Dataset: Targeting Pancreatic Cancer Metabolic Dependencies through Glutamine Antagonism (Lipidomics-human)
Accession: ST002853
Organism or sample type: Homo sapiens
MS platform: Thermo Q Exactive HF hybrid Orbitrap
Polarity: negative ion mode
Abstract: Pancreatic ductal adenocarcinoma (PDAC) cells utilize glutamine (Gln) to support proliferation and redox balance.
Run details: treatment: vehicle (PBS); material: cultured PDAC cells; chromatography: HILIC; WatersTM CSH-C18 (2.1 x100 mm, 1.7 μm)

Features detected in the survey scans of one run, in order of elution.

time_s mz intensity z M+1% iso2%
1493 877.7047 2.5e4 - - -
1493 134.0458 2.5e4 - - -
1494 77.7889 8.2e4 - - -
1494 368.8700 7.7e4 - - -
1494 579.8121 7.3e4 - - -
1494 368.3822 7.0e4 2 53 -
1494 77.7439 6.0e4 - - -
1494 185.9750 5.3e4 - - -
1494 295.4043 4.9e4 - - -
1494 100.0001 4.6e4 - - -
1494 286.8730 4.3e4 - - -
1494 930.6857 4.2e4 - - -
1494 296.9182 4.2e4 - - -
1494 121.4894 4.2e4 - - -
1494 121.4916 4.0e4 - - -
1494 77.7668 3.8e4 - - -
1494 77.7839 3.6e4 - - -
1494 121.5214 3.5e4 - - -
1494 486.2163 3.1e4 - - -
1494 101.9796 3.1e4 - - -
1494 485.8630 3.0e4 - - -
1494 844.7169 2.7e4 - - -
1494 224.9147 2.6e4 - - -
1494 121.4427 2.6e4 - - -
1494 77.7453 2.6e4 - - -
1494 196.8659 2.5e4 - - -
1494 226.9358 2.5e4 - - -
1494 77.7732 2.2e4 - - -
1494 77.7330 2.1e4 - - -
1494 732.0911 2.1e4 - - -
1494 438.8638 2.0e4 - - -
1494 225.9678 1.9e4 - - -
1494 77.7583 1.9e4 - - -
1494 168.9720 1.9e4 - - -
1495 101.0027 7.8e4 - - -
1495 114.9351 7.4e4 - - -
1495 256.9257 7.3e4 - - -
1495 244.9048 7.0e4 - - -
1495 665.7761 6.8e4 - - -
1495 121.5541 6.8e4 - - -
